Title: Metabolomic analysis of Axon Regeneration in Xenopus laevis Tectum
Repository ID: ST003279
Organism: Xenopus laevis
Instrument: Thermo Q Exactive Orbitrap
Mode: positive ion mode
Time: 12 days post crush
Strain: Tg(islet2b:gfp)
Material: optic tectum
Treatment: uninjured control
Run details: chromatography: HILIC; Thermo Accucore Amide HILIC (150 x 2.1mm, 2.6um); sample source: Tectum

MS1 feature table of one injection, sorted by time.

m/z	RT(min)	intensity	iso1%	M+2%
320.2936	2.21	1.6e5	-	-
312.2156	2.21	1.6e5	-	-
483.1638	2.21	1.6e5	-	-
200.9960	2.21	1.5e5	-	-
386.2371	2.21	1.4e5	-	-
144.1379	2.21	1.4e5	-	-
283.1741	2.21	1.4e5	-	-
127.1228	2.21	1.3e5	-	-
215.1247	2.21	1.3e5	-	-
153.1382	2.21	1.2e5	-	-
452.3201	2.21	1.2e5	-	-
482.4034	2.21	1.1e5	-	-
574.9092	2.21	1.1e5	-	-
174.1483	2.21	1.0e5	-	-
159.1123	2.21	9.8e4	-	-
67.5974	2.21	9.8e4	-	-
91.0535	2.21	9.8e4	-	-
430.2631	2.21	9.5e4	-	-
454.3720	2.21	9.0e4	-	-
138.0909	2.21	8.9e4	-	-
106.0457	2.21	8.8e4	-	-
200.1638	2.21	8.5e4	-	-
342.1006	2.21	8.2e4	-	-
516.3875	2.21	7.7e4	-	-
83.0813	2.21	7.6e4	-	-
180.1741	2.21	7.6e4	-	-
126.1275	2.21	7.6e4	-	-
144.1015	2.21	7.4e4	-	-
173.0780	2.21	7.2e4	-	-
294.2264	2.21	6.9e4	-	-
396.3306	2.21	6.9e4	-	-
402.3714	2.21	6.8e4	-	-
882.5644	2.21	6.4e4	-	-
495.0887	2.21	6.2e4	-	-
223.1168	2.23	4.6e4	-	-
120.0555	2.25	3.1e5	-	-
96.0558	2.25	3.0e5	-	-
94.0528	2.25	9.9e4	-	-
268.1745	2.25	4.8e4	-	-
282.1536	2.26	6.2e4	-	-
132.0805	2.26	5.3e4	-	-
110.0713	2.28	1.2e5	-	-
193.1428	2.28	9.3e4	-	-
346.2211	2.28	5.6e4	-	-
304.2471	2.28	5.6e4	-	-
312.3613	2.30	5.3e5	23	-
305.1560	2.30	5.0e5	-	-
282.3146	2.30	4.3e5	-	-
318.2780	2.30	4.2e5	-	-
330.3143	2.30	4.0e5	-	-
353.1440	2.30	3.6e5	-	-
349.1820	2.30	3.5e5	-	-
263.0879	2.30	3.1e5	-	-
365.1560	2.30	3.1e5	-	-
409.1821	2.30	2.8e5	-	-
330.1986	2.30	2.8e5	-	-
414.1463	2.30	2.8e5	-	-
337.1451	2.30	2.7e5	-	-
321.1299	2.30	2.6e5	-	-
115.1229	2.30	2.4e5	-	-
103.0948	2.30	2.4e5	-	-
284.3219	2.30	2.3e5	-	-
393.2080	2.30	2.2e5	-	-
673.3385	2.30	2.2e5	-	-
453.2079	2.30	2.2e5	-	-
203.1748	2.30	2.2e5	-	-
568.3402	2.30	2.1e5	-	-
312.2885	2.30	2.1e5	-	-
108.0570	2.30	1.9e5	-	-
119.1178	2.30	1.9e5	-	-
374.2611	2.30	1.8e5	-	-
523.3208	2.30	1.7e5	-	-
252.1432	2.30	1.7e5	-	-
336.2731	2.30	1.6e5	-	-
428.3355	2.30	1.6e5	-	-
378.1967	2.30	1.6e5	-	-
281.0991	2.30	1.5e5	-	-
111.0553	2.30	1.4e5	-	-
479.2946	2.30	1.4e5	-	-
277.1131	2.30	1.4e5	-	-
387.0857	2.30	1.3e5	-	-
355.4113	2.30	1.3e5	-	-
557.1775	2.30	1.3e5	-	-
130.1224	2.30	1.2e5	-	-
416.2839	2.30	1.2e5	-	-
635.3646	2.30	1.2e5	-	-
217.0770	2.30	1.1e5	-	-
241.1830	2.30	1.1e5	-	-
700.4183	2.30	1.0e5	-	-
136.0587	2.30	1.0e5	-	-
238.1641	2.30	9.4e4	-	-
87.7064	2.30	9.2e4	-	-
512.4136	2.30	9.1e4	-	-
348.3159	2.30	8.2e4	-	-
282.1901	2.30	8.1e4	-	-
128.1431	2.30	7.9e4	-	-
594.2955	2.30	7.5e4	-	-
316.1955	2.30	7.3e4	-	-
736.4295	2.30	7.0e4	-	-
128.1068	2.30	6.0e4	-	-
830.4991	2.30	6.0e4	-	-
237.0296	2.30	5.8e4	-	-
277.0766	2.31	2.3e5	-	-
168.1225	2.31	1.7e5	-	-
124.0867	2.31	8.2e4	-	-
120.0806	2.31	5.8e4	-	-
115.0865	2.31	4.8e4	-	-
94.0654	2.33	2.1e5	-	-
284.3393	2.33	1.3e5	-	-
169.0966	2.33	7.0e4	-	-
85.0400	2.33	5.5e4	-	-
320.2242	2.33	5.4e4	-	-
80.0499	2.35	3.1e5	-	-
87.0556	2.35	2.1e5	-	-
167.0922	2.37	8.4e4	-	-
124.0759	2.37	8.0e4	-	-
70.0656	2.37	7.2e4	-	-
79.0295	2.38	1.7e5	-	-
215.9826	2.38	6.9e4	-	-
81.0468	2.38	5.7e4	-	-
134.0808	2.40	2.1e5	-	-
205.1428	2.40	6.4e4	-	-
112.0756	2.42	5.9e4	-	-
384.3094	2.42	4.5e4	-	-
457.2923	2.44	6.3e4	-	-
146.0807	2.44	5.2e4	-	-
284.3394	2.45	1.1e5	-	-
158.1171	2.45	5.1e4	-	-
591.9355	2.49	8.3e4	-	-
284.3219	2.51	1.7e5	-	-
172.1690	2.51	8.8e4	-	-
294.2264	2.51	7.2e4	-	-
882.5647	2.51	6.8e4	-	-
300.3079	2.51	5.5e4	-	-
298.1849	2.52	4.3e5	-	-
270.3145	2.52	3.9e5	-	-
388.2402	2.52	3.7e5	24	-
288.2886	2.52	3.6e5	16	-
360.2883	2.52	3.5e5	-	-
305.1559	2.52	3.3e5	-	-
368.3509	2.52	2.3e5	-	-
342.3354	2.52	1.9e5	-	-
388.3194	2.52	1.7e5	-	-
316.3199	2.52	1.4e5	-	-
195.0983	2.52	1.4e5	-	-
414.3351	2.52	1.0e5	-	-
309.2453	2.52	9.8e4	-	-
326.2160	2.52	9.6e4	-	-
576.4305	2.52	8.7e4	-	-
449.3468	2.52	8.3e4	-	-
251.2037	2.52	8.0e4	-	-
468.3878	2.52	7.9e4	-	-
356.2781	2.52	6.9e4	-	-
796.5386	2.52	6.2e4	-	-
562.4151	2.52	5.9e4	-	-
77.3808	2.52	5.8e4	-	-
169.0966	2.52	5.4e4	-	-
299.2682	2.52	5.1e4	-	-
125.0707	2.52	4.4e4	-	-
75.0939	2.52	4.2e4	-	-
340.3925	2.54	4.7e5	21	-
282.3146	2.54	3.6e5	-	-
452.2658	2.54	2.6e5	-	-
390.3351	2.54	2.4e5	29	-
284.3226	2.54	2.4e5	-	-
299.3491	2.54	2.1e5	-	-
242.2833	2.54	2.0e5	-	-
365.1559	2.54	1.9e5	-	-
340.3197	2.54	1.8e5	38	-
409.1820	2.54	1.8e5	-	-
108.0575	2.54	1.7e5	-	-
149.0817	2.54	1.6e5	-	-
524.3145	2.54	1.5e5	-	-
101.1075	2.54	1.4e5	-	-
321.1298	2.54	1.4e5	-	-
270.2782	2.54	1.4e5	-	-
279.0837	2.54	1.0e5	-	-
700.4182	2.54	1.0e5	-	-
173.0779	2.54	9.1e4	-	-
497.2339	2.54	8.2e4	-	-
332.2702	2.54	7.6e4	-	-
441.7863	2.54	7.4e4	-	-
583.3746	2.54	6.8e4	-	-
282.1902	2.54	5.7e4	-	-
102.0663	2.54	5.6e4	-	-
196.1439	2.54	4.8e4	-	-
92.9455	2.58	7.9e4	-	-
266.1952	2.59	4.9e4	-	-
789.4197	2.59	4.1e4	-	-
140.1065	2.59	3.6e4	-	-
112.0505	2.59	3.3e4	-	-
178.1068	2.61	6.9e4	-	-
108.0566	2.61	3.8e4	-	-
80.0373	2.61	3.7e4	-	-
81.0467	2.63	5.3e4	-	-
153.1018	2.66	3.8e4	-	-
92.9455	2.68	1.1e5	-	-
124.0867	2.70	4.6e5	-	-
314.3041	2.70	4.3e5	-	-
697.4386	2.70	4.2e5	-	-
